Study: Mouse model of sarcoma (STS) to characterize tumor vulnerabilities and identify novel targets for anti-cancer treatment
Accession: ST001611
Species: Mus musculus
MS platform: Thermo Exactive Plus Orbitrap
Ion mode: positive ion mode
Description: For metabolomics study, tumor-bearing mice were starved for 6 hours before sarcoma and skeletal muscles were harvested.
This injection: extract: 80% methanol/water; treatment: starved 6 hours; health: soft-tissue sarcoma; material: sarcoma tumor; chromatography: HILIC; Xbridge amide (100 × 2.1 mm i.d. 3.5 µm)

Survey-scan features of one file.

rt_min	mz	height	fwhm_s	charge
1.42	359.241	1.0e5	25	-
1.42	79.021	9.3e4	67	-
1.42	354.286	7.4e4	31	1
1.44	155.155	1.5e5	26	-
1.44	301.178	5.1e4	22	-
1.47	491.293	1.6e5	7	1
1.47	243.102	1.1e5	10	1
1.47	788.617	1.1e5	22	1
1.47	532.356	6.1e4	9	1
1.47	185.115	5.9e4	21	-
1.47	813.686	4.4e4	21	1
1.47	536.351	4.0e4	6	1
1.47	323.059	2.6e4	10	-
1.47	359.184	2.4e4	18	-
1.47	340.086	2.3e4	9	-
1.49	344.226	2.6e5	7	1
1.49	504.324	9.9e4	7	1
1.49	317.152	9.6e4	9	1
1.49	758.570	7.3e4	21	-
1.49	760.585	7.0e4	24	1
1.49	516.210	5.2e4	10	1
1.49	786.602	3.0e4	20	1
1.49	371.163	2.9e4	13	-
1.49	806.571	2.7e4	14	-
1.49	492.325	2.6e4	7	-
1.49	349.181	2.5e4	10	-
1.52	330.210	1.9e5	7	1
1.52	358.242	1.5e5	7	-
1.52	520.356	5.4e4	8	1
1.52	316.195	4.7e4	7	-
1.52	355.227	4.2e4	8	1
1.52	503.329	3.2e4	7	-
1.52	357.148	2.4e4	13	-
1.52	399.212	2.3e4	6	-
1.52	437.303	2.2e4	17	-
1.54	585.272	4.1e5	7	1
1.54	299.140	1.2e5	7	1
1.54	429.241	7.7e4	22	-
1.56	215.979	1.1e5	10	-
1.56	584.264	1.0e5	9	-
1.56	392.285	8.5e4	7	-
1.56	390.268	6.6e4	6	-
1.56	364.252	5.0e4	7	-
1.56	388.252	4.0e4	6	-
1.59	346.169	6.8e4	7	-
1.59	884.545	5.9e4	7	1
1.59	156.042	3.9e4	20	-
1.59	836.545	3.5e4	9	1
1.59	96.922	2.2e4	17	-
1.61	838.560	2.6e4	8	-
1.63	466.177	4.5e4	8	-
1.66	104.107	1.9e5	27	-
1.66	336.091	6.5e4	8	-
1.66	136.940	3.9e4	20	-
1.66	157.084	3.6e4	18	-
1.66	268.999	3.3e4	20	-
1.66	449.150	2.3e4	7	-
1.66	186.996	2.3e4	18	-
1.68	346.274	2.0e5	10	1
1.68	367.225	1.0e5	5	-
1.68	140.069	6.7e4	10	-
1.68	390.301	6.1e4	6	-
1.68	451.165	5.6e4	4	-
1.68	366.301	5.3e4	5	-
1.68	209.106	5.0e4	24	-
1.68	121.966	4.7e4	8	-
1.68	309.222	4.5e4	5	-
1.68	112.896	4.1e4	18	-
1.68	237.137	4.1e4	21	-
1.68	447.348	4.1e4	12	-
1.68	344.260	3.7e4	6	-
1.68	391.304	3.3e4	18	-
1.70	319.226	3.8e5	6	1
1.70	343.227	3.0e5	8	1
1.70	329.248	2.7e5	6	-
1.70	317.210	2.4e5	6	-
1.70	297.243	2.3e5	6	-
1.70	321.241	2.3e5	5	-
1.70	271.227	1.9e5	6	-
1.70	305.248	1.7e5	6	-
1.70	144.982	1.6e5	10	-
1.70	316.285	1.2e5	6	-
1.70	331.263	1.0e5	7	-
1.70	285.222	9.9e4	7	-
1.70	239.165	9.6e4	6	-
1.70	302.918	8.4e4	6	-
1.70	345.243	7.8e4	6	-
1.70	146.981	7.7e4	15	-
1.70	253.253	6.8e4	5	-
1.70	221.154	5.4e4	17	-
1.70	382.296	4.8e4	4	-
1.70	249.185	4.6e4	6	-
1.70	311.259	4.0e4	5	-
1.70	347.259	3.7e4	5	-
1.70	247.170	3.1e4	5	-
1.70	167.107	2.4e4	5	-
1.72	259.191	3.9e5	5	-
1.72	398.242	3.7e5	6	1
1.72	281.173	3.6e5	5	-
1.72	246.153	3.4e5	5	-
1.72	281.248	3.4e5	6	1
1.72	325.217	3.1e5	7	1
1.72	301.217	2.7e5	6	1
1.72	394.147	2.3e5	6	-
1.72	129.055	2.2e5	8	-
1.72	101.060	2.1e5	6	-
1.72	293.212	1.9e5	7	-
1.72	385.274	1.8e5	15	1
1.72	111.044	1.5e5	11	-
1.72	330.949	1.3e5	17	-
1.72	354.264	1.2e5	5	-
1.72	253.217	1.1e5	5	-
1.72	263.201	1.1e5	5	-
1.72	315.196	1.0e5	4	-
1.72	83.049	1.0e5	11	-
1.72	534.286	9.7e4	7	-
1.72	341.211	9.6e4	6	-
1.72	422.179	9.4e4	6	-
1.72	275.201	9.4e4	13	-
1.72	179.143	8.6e4	14	-
1.72	272.223	7.4e4	7	-
1.72	457.278	7.2e4	13	-
1.72	557.288	7.0e4	5	-
1.72	332.947	6.9e4	6	-
1.72	335.126	6.4e4	5	-
1.72	361.274	6.1e4	5	-
1.72	223.170	5.6e4	9	-
1.72	211.133	5.2e4	5	-
1.72	323.259	4.2e4	6	-
1.72	790.560	4.1e4	8	-
1.72	251.201	4.0e4	6	-
1.72	173.133	3.9e4	6	-
1.72	209.154	3.5e4	7	-
1.72	207.138	3.2e4	6	-
1.72	129.070	3.0e4	7	-
1.74	339.290	5.1e5	6	1
1.74	405.290	5.0e5	9	1
1.74	337.274	3.9e5	7	1
1.74	384.254	3.6e5	8	1
1.74	414.216	3.4e5	6	-
1.74	768.539	3.0e5	6	1
1.74	430.202	3.0e5	8	1
1.74	489.228	2.8e5	9	-
1.74	512.244	2.8e5	7	1
1.74	330.264	2.5e5	7	-
1.74	147.066	2.1e5	11	-
1.74	237.112	2.0e5	9	-
1.74	506.255	2.0e5	8	1
1.74	375.244	1.6e5	8	-
1.74	205.086	1.6e5	9	-
1.74	509.288	1.4e5	6	-
1.74	511.304	1.4e5	6	-
1.74	446.218	1.3e5	11	-
1.74	250.119	1.3e5	7	-
1.74	324.160	1.2e5	8	-
1.74	751.513	1.2e5	5	-
1.74	526.360	1.1e5	9	-
1.74	430.244	1.1e5	9	-
1.74	313.237	1.1e5	11	-
1.74	187.116	9.5e4	7	-
1.74	308.129	9.3e4	9	-
1.74	251.981	9.1e4	13	-
1.74	330.116	9.1e4	7	-
1.74	223.950	8.4e4	12	-
1.74	331.957	7.5e4	9	-
1.74	773.494	6.9e4	8	-
1.74	221.118	5.9e4	5	-
1.74	333.955	5.9e4	5	-
1.74	321.146	5.8e4	6	-
1.74	253.980	5.6e4	5	-
1.74	98.320	5.3e4	5	-
1.74	386.197	5.3e4	5	-
1.74	349.227	4.9e4	5	-
1.74	358.295	4.8e4	5	-
1.74	536.245	4.8e4	5	-
1.76	270.186	4.5e5	8	1
1.76	134.097	2.4e5	12	-
1.76	722.502	2.2e5	8	1
1.76	312.233	1.5e5	9	-
1.76	286.980	1.3e5	8	-
1.76	229.148	8.9e4	6	-
1.76	299.201	8.4e4	12	-
1.76	463.200	8.1e4	9	-
1.76	267.186	7.7e4	6	-
1.76	358.311	7.6e4	6	-
1.76	331.248	7.5e4	6	-
1.76	199.076	7.2e4	15	-
1.76	274.217	6.6e4	5	-
1.76	293.115	6.6e4	8	-
1.76	258.113	5.8e4	6	-
1.76	314.176	4.6e4	6	-
1.76	265.180	3.2e4	6	-
1.78	119.049	4.7e5	9	-
1.78	213.091	1.6e5	19	-
1.78	328.249	1.6e5	11	-
1.78	214.159	1.4e5	12	-
1.78	249.113	1.4e5	9	-
1.78	188.123	1.4e5	8	-
1.78	260.078	9.7e4	6	-
1.78	250.180	8.6e4	9	-
1.78	118.069	8.0e4	20	-
1.78	103.054	7.8e4	9	-
1.78	177.114	7.2e4	5	-
1.78	148.025	5.2e4	9	-
1.80	202.123	4.9e5	9	-
1.80	369.170	4.3e5	8	1
1.80	233.111	3.6e5	8	1
1.80	281.102	3.4e5	9	-
1.80	138.092	3.3e5	8	-
1.80	166.112	2.5e5	6	-
1.80	286.238	2.5e5	8	-
1.80	201.117	2.4e5	7	-
1.80	295.181	2.4e5	8	1
1.80	93.070	2.4e5	13	-
1.80	384.243	2.2e5	9	1
1.80	276.233	2.2e5	9	-
1.80	207.095	2.0e5	7	-
1.80	188.126	1.9e5	8	-
1.80	429.290	1.4e5	11	-
1.80	611.370	1.3e5	6	-
1.80	258.207	1.3e5	9	-
1.80	706.470	1.3e5	9	-
1.80	224.020	1.1e5	9	-
1.80	790.381	1.1e5	6	-
1.80	399.228	1.0e5	12	-
1.80	490.232	9.8e4	14	-
1.80	600.449	9.6e4	7	-
1.80	230.135	9.1e4	7	-
1.80	335.212	9.0e4	6	-
1.80	328.155	8.8e4	8	-
1.80	314.248	8.3e4	7	-
1.80	764.544	7.5e4	12	-
1.80	119.086	7.4e4	19	-
1.80	239.212	7.2e4	9	-
1.80	222.042	7.1e4	5	-
1.80	195.138	7.0e4	13	-
1.80	240.196	6.4e4	6	-
1.80	131.086	6.4e4	14	-
1.80	297.083	6.2e4	7	-
1.80	201.112	6.1e4	15	-
1.80	292.264	6.1e4	5	-
1.80	119.994	5.9e4	8	-
1.80	733.422	5.5e4	5	-
1.82	348.290	5.0e5	11	1
1.82	294.243	4.6e5	9	1
1.82	425.136	3.8e5	9	1
1.82	208.134	3.5e5	8	-
1.82	420.311	3.1e5	8	-
1.82	345.233	3.0e5	9	1
1.82	342.301	3.0e5	8	-
1.82	336.233	3.0e5	8	1
1.82	455.172	2.6e5	8	-
1.82	245.227	2.3e5	9	-
1.82	261.222	2.2e5	7	-
1.82	118.065	2.2e5	12	-
1.82	312.254	2.1e5	8	-
1.82	352.264	2.1e5	9	-
1.82	200.144	2.0e5	6	-
1.82	147.095	1.9e5	6	-
1.82	403.285	1.9e5	7	-
1.82	132.081	1.8e5	11	-
1.82	291.186	1.7e5	7	-
1.82	340.285	1.6e5	14	-
1.82	300.993	1.5e5	9	-
1.82	247.178	1.5e5	9	-
1.82	252.233	1.5e5	7	-
1.82	292.228	1.4e5	9	-
1.82	200.201	1.4e5	7	-
1.82	186.128	1.3e5	7	-
1.82	435.168	1.3e5	8	-
1.82	270.243	1.3e5	7	-
1.82	158.154	1.2e5	8	-
1.82	219.175	1.2e5	26	-
1.82	414.321	1.2e5	7	-
1.82	445.322	1.1e5	9	-
1.82	318.241	1.0e5	5	-
1.82	226.194	1.0e5	8	-
1.82	135.117	9.9e4	17	-
1.82	264.196	9.9e4	8	-
1.82	244.227	9.8e4	5	-
1.82	307.264	9.8e4	9	-
1.82	198.128	9.6e4	7	-
1.82	343.332	9.4e4	7	-
1.82	223.064	9.3e4	13	-
1.82	575.504	9.3e4	9	-
1.82	449.385	9.3e4	5	-
1.82	175.125	9.2e4	12	-
1.82	353.267	9.1e4	22	-
1.82	354.244	9.0e4	8	-
1.82	144.081	8.9e4	12	-
1.82	94.065	8.9e4	8	-
1.82	482.231	8.8e4	13	-
1.82	342.244	8.6e4	7	-
1.82	304.182	8.6e4	8	-
1.82	310.238	8.5e4	8	-
1.82	149.133	8.3e4	15	-
1.82	261.197	8.3e4	6	-
1.82	222.149	8.2e4	14	-
1.82	336.120	8.2e4	6	-
1.82	359.212	8.0e4	8	-
1.82	239.031	7.9e4	12	-
1.82	170.154	7.5e4	14	-
1.82	200.118	7.2e4	5	-
1.82	204.138	7.1e4	6	-
1.82	290.212	7.0e4	7	-
1.82	474.249	6.9e4	14	-
1.82	437.166	6.9e4	8	-
1.82	175.112	6.8e4	14	-
1.82	159.117	6.8e4	11	-
1.82	174.630	6.7e4	6	-
1.82	157.101	6.5e4	8	-
1.82	226.217	6.4e4	8	-
1.82	291.195	6.4e4	12	-
1.82	477.179	6.2e4	6	-
1.82	123.117	6.2e4	17	-
1.82	466.235	6.0e4	11	-
1.82	224.128	6.0e4	14	-
1.82	358.980	5.9e4	13	-
1.82	192.626	5.7e4	6	-
1.82	341.316	5.6e4	6	-
1.82	218.154	5.6e4	7	-
1.82	151.112	5.5e4	17	-
1.82	123.081	5.2e4	18	-
1.82	135.081	5.2e4	15	-
1.84	228.232	4.1e5	8	1
1.84	178.112	2.5e5	6	-
1.84	86.006	1.8e5	9	-
1.84	95.086	1.8e5	17	-
1.84	458.348	1.6e5	8	-
1.84	314.269	1.3e5	7	-
1.84	654.332	1.3e5	8	-
1.84	242.212	1.3e5	8	-
1.84	172.170	1.1e5	6	-
1.84	177.128	1.1e5	8	-
1.84	379.284	9.9e4	13	-
1.84	349.264	9.5e4	6	-
1.84	133.101	9.2e4	11	-
1.84	286.274	8.3e4	7	-
1.84	193.159	8.1e4	8	-
1.84	156.138	8.1e4	12	-
1.84	184.170	7.7e4	18	-
1.84	161.133	7.6e4	17	-
1.84	212.201	6.1e4	8	-
1.86	193.131	5.0e5	6	-
1.86	158.097	3.5e5	6	-
1.86	89.071	3.4e5	11	-
1.86	215.096	3.2e5	8	-
1.86	214.180	3.1e5	7	-
1.86	446.316	3.1e5	7	1
1.86	86.096	3.0e5	6	-
1.86	355.217	3.0e5	8	1
1.86	324.290	2.7e5	9	-
1.86	172.147	2.3e5	8	-
1.86	217.101	2.3e5	6	-
1.86	363.280	2.2e5	8	1
1.86	395.338	2.0e5	4	-
1.86	220.145	1.9e5	6	-
1.86	546.401	1.7e5	7	-
1.86	502.374	1.7e5	8	-
1.86	426.301	1.6e5	7	-
1.86	200.165	1.5e5	8	-
1.86	286.181	1.5e5	9	-
1.86	211.123	1.5e5	6	-
1.86	238.121	1.4e5	5	-
1.86	133.080	1.4e5	6	-
1.86	104.992	1.2e5	6	-
1.86	590.427	1.2e5	7	-
1.86	273.175	1.1e5	6	-
1.86	198.185	1.0e5	17	-
1.86	163.133	1.0e5	5	-
1.86	339.232	1.0e5	9	-
1.86	355.285	9.9e4	15	-
1.86	237.149	9.1e4	13	-
1.86	319.181	8.6e4	7	-
1.86	81.070	8.4e4	22	-
1.86	480.338	8.4e4	9	-
1.86	165.048	8.0e4	7	-
1.86	83.085	7.5e4	14	-
1.86	373.265	6.9e4	9	-
1.86	634.453	6.6e4	9	-
1.86	83.086	6.5e4	13	-
1.86	216.175	6.3e4	17	-
1.86	107.086	5.1e4	12	-
1.88	387.280	4.8e5	20	1
1.88	300.200	3.6e5	8	2
1.88	623.349	2.7e5	5	-
1.88	109.101	2.3e5	14	-
1.88	282.073	1.6e5	5	-
1.88	300.304	1.5e5	17	-
1.88	324.084	1.3e5	6	-
1.88	235.142	1.2e5	8	-
1.88	335.222	1.2e5	9	-
1.88	186.149	1.1e5	8	-
1.88	294.280	9.5e4	8	-
1.88	302.246	9.2e4	15	-
1.88	370.259	8.3e4	5	-
1.88	372.311	8.1e4	12	-
1.88	142.123	6.8e4	20	-
1.88	257.107	5.2e4	13	-
1.90	226.181	5.1e5	6	-
